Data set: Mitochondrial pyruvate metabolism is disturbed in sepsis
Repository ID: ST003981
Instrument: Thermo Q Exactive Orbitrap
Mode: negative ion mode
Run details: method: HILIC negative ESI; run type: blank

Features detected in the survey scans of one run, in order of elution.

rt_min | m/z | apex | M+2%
29.75 | 428.312 | 3.9e5 | -
29.77 | 192.139 | 6.3e5 | -
29.78 | 139.076 | 2.0e6 | -
29.78 | 305.211 | 5.1e5 | -
29.78 | 186.973 | 3.5e5 | -
29.80 | 435.358 | 8.2e5 | -
29.80 | 368.243 | 3.3e5 | -
29.80 | 443.312 | 3.1e5 | -
29.81 | 453.332 | 1.9e6 | -
29.81 | 346.248 | 1.3e6 | -
29.81 | 391.253 | 6.6e5 | -
29.81 | 418.306 | 4.8e5 | -
29.81 | 482.359 | 3.9e5 | -
29.81 | 320.258 | 3.3e5 | -
29.82 | 389.256 | 2.3e6 | -
29.82 | 213.074 | 4.3e5 | -
29.83 | 269.211 | 1.3e6 | -
29.83 | 476.385 | 3.2e5 | -
29.84 | 414.285 | 8.5e5 | -
29.84 | 422.337 | 4.6e5 | -
29.84 | 404.280 | 3.4e5 | -
29.84 | 397.270 | 3.2e5 | -
29.84 | 136.077 | 3.0e5 | -
29.85 | 390.300 | 3.2e5 | -
29.86 | 426.321 | 3.3e5 | -
29.87 | 320.198 | 9.6e5 | -
29.87 | 376.261 | 6.9e5 | -
29.87 | 439.104 | 5.2e5 | -
29.87 | 415.145 | 3.6e5 | -
29.88 | 407.290 | 6.2e5 | -
29.88 | 347.268 | 4.9e5 | -
29.89 | 297.225 | 5.1e5 | -
29.89 | 364.320 | 3.1e5 | -
29.90 | 399.285 | 9.9e5 | -
29.90 | 463.148 | 6.9e5 | -
29.90 | 415.259 | 5.6e5 | -
29.90 | 429.332 | 5.0e5 | -
29.90 | 390.259 | 4.2e5 | -
29.90 | 653.301 | 4.2e5 | -
29.90 | 212.080 | 3.7e5 | -
29.91 | 227.212 | 5.9e5 | -
29.91 | 213.197 | 4.5e5 | -
29.91 | 372.274 | 4.2e5 | -
29.91 | 444.343 | 3.4e5 | -
29.92 | 433.306 | 2.0e6 | -
29.92 | 128.072 | 3.1e5 | -
29.92 | 461.151 | 5.0e6 | -
29.92 | 397.306 | 1.8e6 | -
29.92 | 485.359 | 1.4e6 | -
29.92 | 330.227 | 1.2e6 | -
29.92 | 393.293 | 5.4e5 | -
29.92 | 402.129 | 4.2e5 | -
29.93 | 213.074 | 4.6e5 | -
29.93 | 492.380 | 3.9e5 | -
29.95 | 294.206 | 3.0e5 | -
29.96 | 407.327 | 9.1e5 | -
29.96 | 402.285 | 4.4e5 | -
29.97 | 337.204 | 1.0e7 | -
29.97 | 467.349 | 1.6e6 | -
29.97 | 398.309 | 4.2e5 | -
29.97 | 489.146 | 3.5e5 | -
29.97 | 335.269 | 3.2e5 | -
29.97 | 338.288 | 3.0e5 | -
29.98 | 161.046 | 1.0e7 | -
29.98 | 437.107 | 1.2e6 | -
29.98 | 361.248 | 4.7e5 | -
29.98 | 437.338 | 3.6e5 | -
29.98 | 391.331 | 3.4e5 | -
29.99 | 297.253 | 6.7e5 | -
29.99 | 293.186 | 3.8e5 | -
30.00 | 296.222 | 2.8e6 | -
30.00 | 225.186 | 7.9e5 | -
30.00 | 272.230 | 6.4e5 | -
30.00 | 475.167 | 4.4e5 | -
30.01 | 299.258 | 1.9e6 | -
30.01 | 342.263 | 1.4e6 | -
30.01 | 393.293 | 5.8e5 | -
30.01 | 475.354 | 4.0e5 | -
30.01 | 384.285 | 3.0e5 | -
30.02 | 403.126 | 3.7e5 | -
30.03 | 483.343 | 9.5e5 | -
30.03 | 550.459 | 7.5e5 | -
30.03 | 212.080 | 4.3e5 | -
30.03 | 468.352 | 4.3e5 | -
30.04 | 542.454 | 6.4e5 | -
30.04 | 334.285 | 4.0e5 | -
30.04 | 387.285 | 3.2e5 | -
30.05 | 380.279 | 6.6e6 | -
30.05 | 271.227 | 3.7e6 | -
30.05 | 401.130 | 2.7e6 | -
30.05 | 301.059 | 6.1e5 | -
30.05 | 356.234 | 5.9e5 | -
30.05 | 500.370 | 4.1e5 | -
30.06 | 300.261 | 3.9e5 | -
30.06 | 320.258 | 3.9e5 | -
30.07 | 393.292 | 5.7e5 | -
30.08 | 505.301 | 1.6e6 | -
30.08 | 462.151 | 8.5e5 | -
30.08 | 531.317 | 7.6e5 | -
30.08 | 352.224 | 3.5e5 | -
30.09 | 284.222 | 1.1e7 | -
30.09 | 368.279 | 1.0e6 | -
30.10 | 376.269 | 1.8e6 | -
30.10 | 424.306 | 5.0e5 | -
30.11 | 339.198 | 9.7e6 | 5
30.11 | 212.070 | 4.9e5 | -
30.11 | 506.305 | 4.0e5 | -
30.11 | 326.268 | 3.7e5 | -
30.11 | 395.327 | 3.4e5 | -
30.11 | 399.358 | 3.1e5 | -
30.12 | 299.233 | 3.7e6 | -
30.12 | 385.342 | 5.2e5 | -
30.12 | 512.443 | 4.1e5 | -
30.12 | 449.338 | 3.9e5 | -
30.13 | 381.230 | 7.8e6 | 5
30.13 | 116.929 | 5.5e6 | -
30.13 | 470.396 | 3.6e5 | -
30.14 | 429.296 | 1.3e6 | -
30.14 | 653.301 | 5.5e5 | -
30.15 | 351.252 | 1.7e6 | -
30.15 | 213.074 | 4.9e5 | -
30.15 | 405.251 | 3.4e5 | -
30.16 | 369.274 | 2.9e6 | -
30.16 | 424.342 | 1.1e6 | -
30.16 | 430.300 | 3.2e5 | -
30.17 | 377.264 | 4.7e5 | -
30.17 | 457.283 | 3.5e5 | -
30.18 | 142.124 | 3.6e6 | -
30.18 | 197.154 | 1.6e6 | -
30.18 | 405.286 | 1.1e6 | -
30.18 | 473.338 | 3.3e5 | -
30.19 | 378.258 | 7.2e5 | -
30.19 | 405.310 | 5.4e5 | -
30.19 | 700.555 | 4.1e5 | -
30.20 | 376.261 | 2.2e6 | -
30.20 | 341.279 | 4.5e5 | -
30.21 | 386.289 | 1.1e6 | -
30.21 | 686.539 | 1.0e6 | -
30.21 | 493.328 | 3.9e5 | -
30.21 | 424.353 | 3.4e5 | -
30.21 | 406.295 | 3.4e5 | -
30.21 | 436.267 | 3.2e5 | -
30.22 | 393.310 | 2.0e6 | -
30.22 | 402.312 | 7.9e5 | -
30.23 | 425.256 | 4.6e6 | -
30.23 | 442.291 | 4.1e5 | -
30.24 | 213.074 | 4.3e5 | -
30.24 | 382.269 | 4.1e5 | -
30.25 | 394.314 | 5.5e5 | -
30.26 | 319.226 | 1.5e6 | -
30.26 | 393.292 | 5.7e5 | -
30.26 | 384.253 | 4.9e5 | -
30.26 | 388.284 | 4.7e5 | -
30.27 | 430.364 | 2.7e6 | -
30.28 | 370.342 | 8.0e5 | -
30.28 | 478.328 | 6.4e5 | -
30.28 | 418.306 | 6.0e5 | -
30.28 | 220.146 | 3.8e5 | -
30.28 | 139.040 | 3.8e5 | -
30.28 | 143.127 | 3.3e5 | -
30.29 | 469.284 | 2.4e6 | -
30.29 | 212.070 | 3.8e5 | -
30.30 | 431.312 | 1.1e6 | -
30.30 | 407.267 | 3.6e5 | -
30.30 | 252.204 | 3.6e5 | -
30.30 | 454.283 | 3.1e5 | -
30.31 | 239.201 | 2.2e6 | -
30.31 | 487.354 | 6.1e5 | -
30.31 | 470.368 | 3.1e5 | -
30.32 | 345.193 | 6.3e5 | -
30.33 | 196.170 | 1.9e6 | -
30.33 | 251.201 | 1.7e6 | -
30.33 | 304.227 | 7.7e5 | -
30.33 | 426.369 | 5.5e5 | -
30.34 | 513.310 | 1.3e6 | -
30.34 | 361.185 | 5.5e5 | -
30.35 | 407.309 | 3.2e5 | -
30.35 | 519.380 | 3.1e5 | -
30.37 | 114.092 | 1.7e6 | -
30.37 | 240.204 | 4.2e5 | -
30.37 | 254.175 | 4.1e5 | -
30.37 | 301.165 | 3.1e5 | -
30.38 | 557.337 | 6.6e5 | -
30.38 | 406.270 | 1.3e6 | -
30.38 | 321.209 | 9.4e5 | -
30.38 | 364.320 | 4.3e5 | -
30.39 | 346.248 | 1.9e6 | -
30.39 | 356.278 | 3.5e5 | -
30.40 | 368.327 | 2.4e6 | -
30.40 | 212.080 | 4.7e5 | -
30.40 | 601.363 | 4.1e5 | -
30.40 | 556.470 | 3.6e5 | -
30.41 | 428.348 | 4.4e6 | -
30.41 | 416.300 | 1.5e6 | -
30.41 | 512.407 | 3.7e5 | -
30.42 | 391.273 | 2.8e6 | 28
30.42 | 403.272 | 1.9e6 | -
30.42 | 413.337 | 1.5e6 | -
30.42 | 272.222 | 9.0e5 | -
30.42 | 404.304 | 8.6e5 | -
30.42 | 393.293 | 7.5e5 | -
30.42 | 405.269 | 5.3e5 | -
30.42 | 213.074 | 4.7e5 | -
30.42 | 402.304 | 3.4e5 | -
30.42 | 459.299 | 3.2e5 | -
30.43 | 427.317 | 5.5e6 | -
30.43 | 496.411 | 1.8e6 | -
30.43 | 392.256 | 3.3e5 | -
30.44 | 408.311 | 3.2e5 | -
30.46 | 158.119 | 1.0e7 | -
30.46 | 227.212 | 6.9e6 | -
30.46 | 401.301 | 1.5e6 | -
30.46 | 139.076 | 1.2e6 | -
30.46 | 404.275 | 4.1e5 | -
30.46 | 366.311 | 3.8e5 | -
30.47 | 417.323 | 7.0e5 | -
30.47 | 393.293 | 6.3e5 | -
30.47 | 417.304 | 4.0e5 | -
30.47 | 414.340 | 3.8e5 | -
30.47 | 311.269 | 3.1e5 | -
30.50 | 283.238 | 4.4e6 | -
30.50 | 240.233 | 1.2e6 | -
30.50 | 335.269 | 4.2e5 | -
30.51 | 413.374 | 6.3e6 | -
30.51 | 248.201 | 9.3e5 | -
30.51 | 159.122 | 8.9e5 | -
30.51 | 353.315 | 6.1e5 | -
30.51 | 254.362 | 4.3e5 | -
30.51 | 471.343 | 3.4e5 | -
30.52 | 745.648 | 6.5e5 | -
30.53 | 586.646 | 2.4e6 | -
30.53 | 585.640 | 5.6e5 | -
30.53 | 610.675 | 4.4e5 | -
30.53 | 313.237 | 4.0e5 | -
30.53 | 295.238 | 3.1e5 | -
30.54 | 314.391 | 8.4e5 | -
30.54 | 403.295 | 4.0e5 | -
30.55 | 477.310 | 4.7e5 | -
30.55 | 212.080 | 4.6e5 | -
30.55 | 364.373 | 4.2e5 | -
30.55 | 700.732 | 4.1e5 | -
30.55 | 463.317 | 4.0e5 | -
30.56 | 252.358 | 3.4e6 | -
30.56 | 501.354 | 7.8e5 | -
30.56 | 462.346 | 4.4e5 | -
30.56 | 251.352 | 3.8e5 | -
30.57 | 600.662 | 5.9e5 | -
30.57 | 497.359 | 3.1e5 | -
30.58 | 393.293 | 6.1e5 | -
30.58 | 212.069 | 5.6e5 | -
30.59 | 336.373 | 1.0e6 | -
30.59 | 254.363 | 7.7e5 | -
30.59 | 527.462 | 5.7e5 | -
30.59 | 509.750 | 3.4e5 | -
30.59 | 559.423 | 3.1e5 | -
30.59 | 430.328 | 3.0e5 | -
30.60 | 256.377 | 8.3e5 | -
30.61 | 254.365 | 5.3e5 | -
30.62 | 526.459 | 1.8e6 | -
30.62 | 353.279 | 1.5e6 | -
30.62 | 486.391 | 7.4e5 | -
30.63 | 256.375 | 6.9e5 | -
30.63 | 112.002 | 5.9e5 | -
30.63 | 559.477 | 3.9e5 | -
30.63 | 452.337 | 3.6e5 | -
30.65 | 340.284 | 5.2e5 | -
30.66 | 408.358 | 8.0e5 | -
30.66 | 454.372 | 3.3e5 | -
30.67 | 172.098 | 3.4e6 | -
30.67 | 393.293 | 5.6e5 | -
30.68 | 417.332 | 3.0e6 | -
30.68 | 338.268 | 8.1e5 | -
30.68 | 415.353 | 5.9e5 | -
30.68 | 125.097 | 5.4e5 | -
30.69 | 241.217 | 7.1e6 | -
30.69 | 424.342 | 1.8e6 | -
30.69 | 369.274 | 1.7e6 | -
30.69 | 384.177 | 4.8e5 | -
30.69 | 773.679 | 4.2e5 | -
30.70 | 468.380 | 1.1e6 | -
30.70 | 759.664 | 1.1e6 | -
30.70 | 213.074 | 5.0e5 | -
30.71 | 403.316 | 8.2e5 | -
30.71 | 465.406 | 4.4e5 | -
30.72 | 499.338 | 6.4e5 | -
30.72 | 393.293 | 5.4e5 | -
30.72 | 509.394 | 3.8e5 | -
30.72 | 370.278 | 3.4e5 | -
30.72 | 213.169 | 3.1e5 | -
30.73 | 299.269 | 1.4e6 | -
30.73 | 353.268 | 9.6e5 | -
30.73 | 425.345 | 5.1e5 | -
30.74 | 355.295 | 7.3e6 | -
30.74 | 483.380 | 2.6e6 | -
30.74 | 418.335 | 7.7e5 | -
30.74 | 873.748 | 3.7e5 | -
30.75 | 423.358 | 6.1e5 | -
30.75 | 285.254 | 3.6e5 | -
30.76 | 429.396 | 6.2e5 | -
30.76 | 212.070 | 5.1e5 | -
30.77 | 254.248 | 2.7e6 | -
30.77 | 760.667 | 6.0e5 | -
30.78 | 530.370 | 1.7e6 | -
30.78 | 319.246 | 9.3e5 | -
30.79 | 223.028 | 5.7e5 | -
30.81 | 318.242 | 4.4e6 | -
30.81 | 286.238 | 5.8e5 | -
30.81 | 165.041 | 4.9e5 | -
30.81 | 407.309 | 3.3e5 | -
30.82 | 239.059 | 1.7e6 | -
30.82 | 322.273 | 5.0e5 | -
30.82 | 479.348 | 3.7e5 | -
30.83 | 473.282 | 4.6e6 | -
30.83 | 382.295 | 3.3e6 | -
30.83 | 409.342 | 9.7e5 | -
30.83 | 393.293 | 5.6e5 | -
30.83 | 324.253 | 5.3e5 | -
30.83 | 212.080 | 4.2e5 | -
30.85 | 359.289 | 1.1e6 | -
30.85 | 283.274 | 5.0e5 | -
30.85 | 443.304 | 4.0e5 | -
30.85 | 519.380 | 3.2e5 | -
30.85 | 412.269 | 3.0e5 | -
30.86 | 384.322 | 8.9e5 | -
30.86 | 541.458 | 3.3e5 | -
30.87 | 444.343 | 1.6e6 | -
30.89 | 393.292 | 5.5e5 | -
30.89 | 172.966 | 3.6e5 | -
30.90 | 471.380 | 6.5e5 | -
30.91 | 225.197 | 4.8e5 | -
30.92 | 439.353 | 3.5e5 | -
30.93 | 341.315 | 3.7e5 | -
30.93 | 411.358 | 3.5e5 | -
30.93 | 407.309 | 3.1e5 | -
30.94 | 253.217 | 6.5e6 | -
30.95 | 401.337 | 1.6e6 | -
30.95 | 393.293 | 6.3e5 | -
30.95 | 373.306 | 3.8e5 | -
30.96 | 388.295 | 7.6e5 | -
30.96 | 442.364 | 5.3e5 | -
30.96 | 323.269 | 3.4e5 | -
30.96 | 429.332 | 3.4e5 | -
30.99 | 448.317 | 8.4e5 | -
30.99 | 481.401 | 4.5e5 | -
30.99 | 486.427 | 4.2e5 | -
31.01 | 397.306 | 1.4e6 | -
31.01 | 312.253 | 5.1e5 | -
31.01 | 419.282 | 4.9e5 | -
31.01 | 372.274 | 3.7e5 | -
31.02 | 455.348 | 8.5e5 | -
31.02 | 314.269 | 6.8e5 | -
31.03 | 317.211 | 4.1e5 | -
31.03 | 469.401 | 3.8e5 | -
31.03 | 407.309 | 3.6e5 | -
31.04 | 254.220 | 1.2e6 | -
31.05 | 346.285 | 1.1e6 | -
31.06 | 383.173 | 4.7e6 | -
31.06 | 341.268 | 4.4e5 | -
31.07 | 323.152 | 1.1e6 | -
31.07 | 161.046 | 1.1e7 | -
31.07 | 461.314 | 3.4e5 | -
31.08 | 376.320 | 8.4e5 | -
31.08 | 385.170 | 4.5e5 | -
31.08 | 414.285 | 3.9e5 | -
31.09 | 212.080 | 4.9e5 | -
31.10 | 443.348 | 7.2e5 | -
31.12 | 537.392 | 3.2e5 | -
31.15 | 393.293 | 6.7e5 | -
31.16 | 161.046 | 9.6e6 | -
31.16 | 254.248 | 4.3e6 | -
31.16 | 759.664 | 1.4e6 | 15
31.16 | 873.748 | 6.7e5 | -
31.16 | 125.097 | 5.8e5 | -
31.16 | 509.394 | 4.1e5 | -
31.16 | 774.682 | 3.1e5 | -
31.20 | 241.217 | 7.8e6 | -
31.20 | 346.285 | 9.7e5 | -
31.20 | 773.679 | 6.0e5 | -
31.21 | 439.317 | 1.4e6 | -
31.21 | 455.421 | 5.8e5 | -
31.21 | 529.478 | 3.5e5 | -
31.21 | 399.358 | 3.0e5 | -
31.23 | 454.353 | 6.2e5 | -
31.24 | 556.386 | 2.2e6 | -
31.25 | 161.046 | 1.0e7 | -
31.25 | 346.285 | 1.1e6 | -
31.25 | 528.474 | 9.3e5 | -
31.25 | 564.475 | 4.8e5 | -
31.25 | 874.751 | 4.2e5 | -
31.27 | 393.293 | 7.3e5 | -
31.27 | 557.389 | 7.2e5 | -
31.27 | 419.318 | 7.1e5 | -
31.27 | 269.259 | 6.4e5 | -
31.27 | 445.363 | 3.5e5 | -
31.28 | 472.375 | 4.8e5 | -
31.29 | 212.080 | 4.3e5 | -
31.30 | 415.353 | 3.7e5 | -
31.30 | 425.337 | 3.0e6 | -
31.30 | 393.284 | 1.3e6 | -
31.30 | 447.343 | 5.5e5 | -
